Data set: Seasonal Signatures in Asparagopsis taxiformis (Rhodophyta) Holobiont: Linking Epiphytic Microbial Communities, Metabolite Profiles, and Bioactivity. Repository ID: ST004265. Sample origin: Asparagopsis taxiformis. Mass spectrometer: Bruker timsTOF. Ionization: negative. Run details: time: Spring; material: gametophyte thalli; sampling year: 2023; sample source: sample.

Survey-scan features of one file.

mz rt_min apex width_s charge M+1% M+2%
224.916 0.20 1.2e3 10 - - -
143.916 0.30 1.9e3 16 - - -
500.814 0.37 1.2e3 17 - - -
244.909 0.45 2.3e3 15 - - -
258.928 0.48 3.8e3 9 - - -
116.983 0.48 3.1e3 9 - - -
296.823 0.51 4.1e3 7 - - -
316.832 0.51 4.1e3 7 - - -
372.838 0.51 3.9e3 7 - - -
140.983 0.51 3.9e3 7 - - -
314.834 0.51 3.4e3 7 - - -
366.831 0.51 3.4e3 7 - - -
142.998 0.51 2.9e3 13 - - -
374.833 0.54 3.7e3 7 - - -
398.773 0.54 3.7e3 9 - - -
194.930 0.54 2.4e3 9 - - -
377.603 0.60 3.2e3 16 - - -
179.844 0.60 2.3e3 17 - - -
181.842 0.60 2.0e3 15 - - -
373.607 0.63 3.5e3 16 - - -
446.673 0.65 4.0e3 19 - - -
300.684 0.65 2.1e3 6 - - -
203.023 0.65 1.7e3 10 - - -
216.801 0.65 1.6e3 8 - - -
292.691 0.65 1.6e3 6 - - -
444.675 0.67 3.3e3 16 - - -
448.671 0.67 2.3e3 16 - - -
372.824 0.67 1.3e3 15 - - -
243.766 0.70 1.6e3 8 - - -
202.987 0.72 2.7e3 40 - - -
263.836 0.75 2.5e3 11 - - -
173.013 0.75 2.4e3 41 - - -
172.941 0.79 1.7e3 11 - - -
386.738 0.81 3.4e3 19 - - -
138.937 0.81 1.7e3 32 - - -
218.007 0.84 4.0e3 48 - - -
276.855 0.84 3.2e3 39 - - -
384.740 0.84 1.9e3 13 - - -
274.856 0.84 1.8e3 43 - - -
309.823 0.86 2.2e3 13 - - -
230.872 0.86 1.8e3 28 - - -
160.922 0.88 1.8e3 43 - - -
382.817 0.88 1.3e3 16 - - -
259.331 0.88 1.2e3 6 - - -
248.824 0.90 3.6e3 24 - - -
259.229 0.90 1.4e3 12 - - -
306.678 0.92 1.6e3 25 - - -
229.837 0.92 1.6e3 17 - - -
238.907 0.92 1.5e3 16 - - -
259.269 0.92 1.2e3 13 - - -
190.919 0.93 2.0e3 57 - - -
259.176 0.93 1.4e3 7 - - -
259.085 0.93 1.2e3 13 - - -
259.455 0.93 1.1e3 7 - - -
162.920 0.95 1.7e3 44 - - -
220.996 0.95 1.7e3 18 - - -
259.302 0.95 1.5e3 11 - - -
259.126 0.95 1.2e3 8 - - -
282.870 0.95 1.2e3 8 - - -
304.681 0.97 1.9e3 31 - - -
302.683 0.97 1.7e3 33 - - -
132.982 1.01 2.3e3 73 - - -
259.293 1.01 1.2e3 9 - - -
198.954 1.12 1.2e3 13 - - -
256.891 1.24 2.4e3 99 - - -
322.863 1.26 2.2e3 99 - - -
264.926 1.31 1.6e3 11 - - -
276.819 1.36 1.5e3 17 - - -
252.893 1.36 1.3e3 10 - - -
260.882 1.43 2.2e3 88 - - -
228.813 1.47 1.4e3 18 - - -
306.678 1.50 1.1e3 7 - - -
156.943 1.59 2.2e3 224 - - -
140.919 1.59 1.4e3 10 - - -
304.681 1.61 1.8e3 171 - - -
354.846 1.62 1.4e3 9 - - -
428.827 1.64 1.4e3 19 - - -
206.950 1.68 1.1e3 8 - - -
116.951 1.69 1.9e3 62 - - -
388.834 1.71 1.8e3 70 - - -
302.683 1.71 1.3e3 13 - - -
235.905 1.71 1.3e3 11 - - -
198.953 1.74 1.1e3 12 - - -
228.814 1.88 1.5e3 21 - - -
306.678 1.88 1.5e3 24 - - -
122.967 1.98 1.2e3 9 - - -
230.811 2.04 1.5e3 40 - - -
428.827 2.05 1.2e3 9 - - -
246.926 2.05 1.2e3 7 - - -
358.842 2.07 1.7e3 31 - - -
116.950 2.10 1.1e3 8 - - -
228.932 2.12 1.5e3 8 - - -
354.846 2.17 1.5e3 43 - - -
204.865 2.19 2.1e3 56 - - -
228.813 2.21 1.5e3 23 - - -
306.830 2.28 3.3e3 64 - - -
122.968 2.28 1.4e3 12 - - -
140.919 2.29 1.2e3 14 - - -
264.926 2.33 1.5e3 64 - - -
302.683 2.36 1.2e3 18 - - -
116.951 2.38 1.2e3 17 - - -
370.760 2.38 1.2e3 6 - - -
202.867 2.40 1.5e3 25 - - -
255.233 2.41 1.5e3 51 - - -
274.821 2.53 1.1e3 6 - - -
142.917 2.58 1.5e3 25 - - -
116.950 2.77 1.2e3 8 - - -
274.821 2.81 1.2e3 12 - - -
228.814 2.96 1.3e3 21 - - -
140.919 2.98 1.6e3 37 - - -
222.915 3.07 4.1e3 223 - - -
116.951 3.07 1.2e3 11 - - -
302.683 3.12 1.4e3 16 - - -
288.887 3.27 1.8e3 147 - - -
264.926 3.51 1.2e3 24 - - -
255.233 3.53 1.6e3 47 - - -
246.927 3.56 4.1e3 46 - - -
194.876 3.58 1.7e3 28 - - -
302.683 3.60 1.2e3 21 - - -
160.922 3.65 1.3e3 13 - - -
394.851 3.70 2.3e3 160 - - -
192.879 3.70 1.3e3 7 - - -
252.810 3.77 2.9e3 61 - - -
160.922 3.80 1.3e3 6 - - -
162.920 3.84 1.3e3 7 - - -
162.960 3.85 1.1e3 8 - - -
434.843 3.89 1.2e3 7 - - -
545.624 3.92 3.8e3 30 - - -
543.627 3.94 3.8e3 31 - - -
230.831 3.94 1.6e3 34 - - -
426.752 3.96 1.7e3 6 - - -
541.629 3.97 2.1e3 32 - - -
547.623 3.99 2.0e3 30 - - -
260.842 4.01 1.3e3 6 - - -
162.901 4.04 1.4e3 14 - - -
372.823 4.06 1.5e3 7 - - -
434.843 4.08 1.3e3 7 - - -
238.826 4.13 3.0e3 19 - - -
328.880 4.13 2.8e3 190 - - -
278.808 4.16 1.5e3 13 - - -
164.899 4.16 1.4e3 23 - - -
240.823 4.18 2.2e3 15 - - -
236.829 4.18 2.0e3 11 - - -
138.875 4.25 1.6e3 90 - - -
422.674 4.28 1.8e3 35 - - -
255.233 4.28 1.4e3 33 - - -
420.188 4.30 3.2e3 6 - - -
414.683 4.30 1.4e3 16 - - -
462.669 4.42 2.2e3 40 - - -
468.663 4.42 2.1e3 34 - - -
164.899 4.42 1.1e3 7 - - -
310.775 4.44 2.4e3 52 - - -
312.773 4.46 2.5e3 44 - - -
162.901 4.46 1.3e3 13 - - -
293.768 4.49 1.8e3 29 - - -
138.940 4.49 1.6e3 7 - - -
508.589 4.52 2.0e3 11 - - -
510.587 4.54 2.3e3 9 - - -
318.761 4.54 1.7e3 8 - - -
140.978 4.54 1.4e3 22 - - -
324.755 4.58 2.0e3 9 - - -
332.838 4.58 1.4e3 5 - - -
354.784 4.59 1.8e3 44 - - -
304.932 4.67 1.6e3 10 - - -
362.733 4.69 1.5e3 10 - - -
255.233 4.69 1.2e3 16 - - -
380.745 4.71 3.2e3 16 - - -
344.781 4.71 2.0e3 89 - - -
302.833 4.73 3.5e3 10 - - -
306.829 4.73 2.8e3 14 - - -
368.727 4.73 1.6e3 12 - - -
312.822 4.73 1.4e3 21 - - -
182.989 4.73 1.1e3 12 - - -
378.746 4.75 2.7e3 20 - - -
284.831 4.77 1.4e3 15 - - -
204.914 4.81 1.2e3 8 - - -
586.685 4.83 2.6e3 12 - - -
151.040 4.83 2.0e3 12 - - -
584.686 4.83 2.0e3 7 - - -
194.046 4.83 1.8e3 11 - - -
588.682 4.83 1.7e3 8 - - -
136.878 4.83 1.5e3 38 - - -
573.602 4.83 1.3e3 23 - - -
258.844 4.83 1.2e3 16 - - -
182.885 4.86 3.1e3 19 - - -
253.145 4.86 2.8e3 11 - - -
286.733 4.86 2.0e3 22 - - -
346.735 4.86 1.8e3 28 - - -
264.810 4.86 1.8e3 15 - - -
374.729 4.88 3.2e3 19 - - -
388.743 4.88 3.1e3 20 - - -
372.731 4.88 2.5e3 21 - - -
376.728 4.88 2.0e3 24 - - -
186.881 4.88 1.8e3 8 - - -
140.919 4.90 2.9e3 78 - - -
386.746 4.90 2.1e3 16 - - -
390.742 4.90 1.8e3 19 - - -
288.789 4.90 1.3e3 20 - - -
344.736 4.93 1.7e3 8 - - -
587.616 4.95 1.7e3 23 - - -
340.903 4.95 1.5e3 7 - - -
328.782 4.95 1.5e3 42 - - -
342.901 4.97 3.1e3 11 - - -
182.989 4.97 1.3e3 9 - - -
346.779 5.00 1.9e3 78 - - -
595.608 5.00 1.6e3 23 - - -
330.840 5.00 1.6e3 36 - - -
396.812 5.00 1.3e3 37 - - -
538.699 5.02 1.9e3 5 - - -
556.675 5.02 1.2e3 7 - - -
224.876 5.04 1.8e3 105 - - -
154.124 5.06 2.3e3 8 - - -
564.598 5.08 1.6e3 8 - - -
312.823 5.08 1.2e3 7 - - -
472.770 5.11 3.1e3 8 - - -
474.768 5.11 2.7e3 8 - - -
144.965 5.11 1.7e3 74 - - -
124.924 5.17 3.9e3 10 - - -
570.689 5.17 3.0e3 29 - - -
572.688 5.17 2.2e3 33 - - -
284.735 5.17 2.1e3 66 - - -
126.922 5.19 3.8e3 9 - - -
568.690 5.19 2.0e3 24 - - -
226.874 5.19 1.9e3 94 - - -
100.986 5.19 1.4e3 12 - - -
299.045 5.21 2.0e3 22 - - -
240.079 5.26 3.0e3 28 - - -
238.754 5.26 1.8e3 18 - - -
142.917 5.28 3.4e3 79 - - -
434.692 5.28 3.3e3 35 - - -
240.752 5.28 1.5e3 22 - - -
388.685 5.30 2.4e3 35 - - -
604.512 5.30 2.0e3 23 - - -
762.365 5.30 1.9e3 18 - - -
618.526 5.30 1.8e3 20 - - -
622.523 5.30 1.6e3 16 - - -
182.989 5.30 1.5e3 35 - - -
456.657 5.32 4.0e3 5 - - -
392.681 5.32 2.4e3 40 - - -
600.515 5.32 2.2e3 23 - - -
620.524 5.32 2.1e3 23 - - -
436.689 5.32 1.5e3 24 - - -
446.772 5.32 1.4e3 8 - - -
450.705 5.32 1.4e3 14 - - -
430.695 5.34 3.2e3 32 - - -
221.067 5.34 2.7e3 23 - - -
764.364 5.34 2.4e3 23 - - -
766.361 5.34 1.8e3 19 - - -
252.751 5.34 1.6e3 5 - - -
450.642 5.37 3.6e3 11 - - -
602.513 5.37 2.6e3 24 - - -
261.060 5.37 2.6e3 29 - - -
250.754 5.37 1.7e3 9 - - -
312.755 5.37 1.4e3 13 - - -
472.607 5.37 1.3e3 10 - - -
396.812 5.37 1.2e3 9 - - -
446.647 5.39 2.5e3 11 - - -
241.075 5.39 1.6e3 24 - - -
328.782 5.39 1.4e3 23 - - -
306.761 5.39 1.3e3 22 - - -
476.749 5.41 1.5e3 5 - - -
638.599 5.41 1.4e3 6 - - -
452.599 5.41 1.3e3 12 - - -
440.182 5.42 4.1e3 9 - - -
500.124 5.42 4.0e3 7 - - -
432.693 5.42 4.0e3 36 - - -
330.829 5.42 3.3e3 6 - - -
478.746 5.42 2.5e3 9 - - -
162.920 5.42 1.5e3 11 - - -
312.769 5.44 2.7e3 9 - - -
310.770 5.46 3.1e3 9 - - -
598.684 5.46 2.2e3 11 - - -
266.829 5.46 1.8e3 8 - - -
160.922 5.46 1.6e3 49 - - -
596.686 5.46 1.5e3 7 - - -
268.828 5.49 3.9e3 9 - - -
315.158 5.49 3.8e3 7 - - -
448.752 5.49 2.1e3 5 - - -
270.826 5.49 1.9e3 13 - - -
355.150 5.49 1.8e3 5 - - -
600.681 5.49 1.7e3 8 - - -
456.674 5.51 2.9e3 8 - - -
412.667 5.53 4.0e3 8 - - -
410.669 5.53 2.6e3 5 - - -
414.666 5.53 2.4e3 6 - - -
290.848 5.53 1.7e3 87 - - -
520.669 5.53 1.4e3 17 - - -
332.838 5.56 1.5e3 34 - - -
526.679 5.56 1.3e3 9 - - -
568.674 5.58 3.2e3 22 - - -
354.720 5.58 3.0e3 8 - - -
478.719 5.58 2.4e3 24 - - -
524.680 5.58 1.9e3 13 - - -
358.715 5.58 1.9e3 5 - - -
522.669 5.58 1.9e3 23 - - -
430.742 5.58 1.9e3 22 - - -
566.676 5.59 2.7e3 17 - - -
570.675 5.59 2.5e3 17 - - -
564.682 5.59 2.4e3 20 - - -
384.821 5.59 2.3e3 28 - - -
428.743 5.59 1.9e3 30 - - -
660.621 5.59 1.7e3 16 - - -
408.838 5.59 1.6e3 4 - - -
396.813 5.59 1.5e3 31 - - -
671.503 5.61 3.2e3 9 - - -
673.502 5.61 2.1e3 8 - - -
658.624 5.61 1.6e3 15 - - -
669.505 5.63 2.1e3 8 - - -
476.721 5.63 2.0e3 22 - - -
292.846 5.63 1.9e3 129 - - -
138.875 5.63 1.6e3 65 - - -
400.749 5.63 1.2e3 7 - - -
402.747 5.63 1.2e3 10 - - -
359.991 5.65 3.4e3 7 - - -
357.993 5.65 3.1e3 6 - - -
556.690 5.65 1.6e3 13 - - -
498.726 5.67 3.1e3 17 - - -
422.674 5.67 2.9e3 52 - - -
546.635 5.67 1.8e3 5 - - -
324.756 5.67 1.7e3 31 - - -
414.682 5.69 2.7e3 44 - - -
502.640 5.69 2.4e3 14 - - -
544.589 5.69 2.3e3 6 - - -
282.844 5.69 2.2e3 34 - - -
330.840 5.69 1.5e3 34 - - -
280.846 5.69 1.2e3 13 - - -
250.754 5.71 3.7e3 12 - - -
496.689 5.71 2.7e3 21 - - -
239.129 5.71 2.6e3 5 - - -
418.715 5.71 2.5e3 5 - - -
195.139 5.71 2.1e3 5 - - -
532.571 5.73 3.2e3 6 - - -
530.574 5.73 3.0e3 7 - - -
588.666 5.73 2.4e3 5 - - -
528.576 5.73 1.9e3 5 - - -
590.595 5.73 1.4e3 6 - - -
374.711 5.73 1.3e3 20 - - -
320.964 5.75 2.5e3 6 - - -
588.598 5.75 2.3e3 5 - - -
586.600 5.75 1.9e3 5 - - -
678.629 5.77 3.9e3 8 - - -
676.632 5.77 3.7e3 8 - - -
674.633 5.77 2.2e3 6 - - -
510.669 5.77 2.1e3 5 - - -
680.629 5.77 1.9e3 7 - - -
528.678 5.77 1.7e3 5 - - -
626.581 5.81 2.7e3 5 - - -
390.747 5.81 2.3e3 6 - - -
388.749 5.81 2.1e3 5 - - -
628.579 5.81 2.0e3 5 - - -
434.845 5.81 1.5e3 14 - - -
164.899 5.81 1.4e3 32 - - -
470.656 5.83 2.9e3 8 - - -
318.761 5.83 1.6e3 31 - - -
626.647 5.83 1.5e3 13 - - -
596.577 5.85 2.0e3 5 - - -
204.971 5.85 1.2e3 9 - - -
628.693 5.85 1.2e3 5 - - -
594.578 5.87 3.9e3 8 - - -
550.588 5.87 1.6e3 4 - - -
288.738 5.87 1.4e3 32 - - -
312.823 5.87 1.2e3 24 - - -
328.880 5.89 2.5e3 43 - - -
365.235 5.89 1.6e3 4 - - -
469.654 5.89 1.5e3 4 - - -
502.682 5.90 3.2e3 7 - - -
384.032 5.90 2.3e3 4 - - -
636.600 5.90 2.3e3 28 - - -
244.828 5.90 1.7e3 18 - - -
624.648 5.90 1.4e3 14 - - -
498.686 5.92 3.3e3 18 - - -
340.849 5.92 2.3e3 5 - - -
276.937 5.94 4.1e3 7 - - -
514.647 5.94 1.5e3 5 - - -
638.598 5.95 3.9e3 33 - - -
394.851 5.95 2.4e3 65 - - -
554.677 5.95 2.4e3 20 - - -
416.664 5.95 2.0e3 42 - - -
550.681 5.95 2.0e3 7 - - -
144.965 5.95 1.5e3 25 - - -
552.679 5.97 3.2e3 9 - - -
524.684 5.97 2.5e3 7 - - -
358.756 5.97 2.3e3 7 - - -
646.603 5.97 2.3e3 8 - - -
652.600 5.97 1.9e3 4 - - -
644.592 5.97 1.5e3 16 - - -
556.674 5.97 1.4e3 17 - - -
568.676 5.97 1.3e3 4 - - -
156.943 5.97 1.3e3 37 - - -
642.593 5.99 2.6e3 34 - - -
364.750 5.99 1.9e3 6 - - -
124.924 6.01 1.7e3 8 - - -
140.938 6.01 1.5e3 15 - - -
640.596 6.03 4.1e3 29 - - -
126.922 6.03 1.7e3 16 - - -
255.161 6.05 3.2e3 6 - - -
440.861 6.05 2.9e3 111 - - -
100.986 6.05 2.5e3 154 - - -
578.594 6.05 1.7e3 10 - - -
580.592 6.05 1.5e3 13 - - -
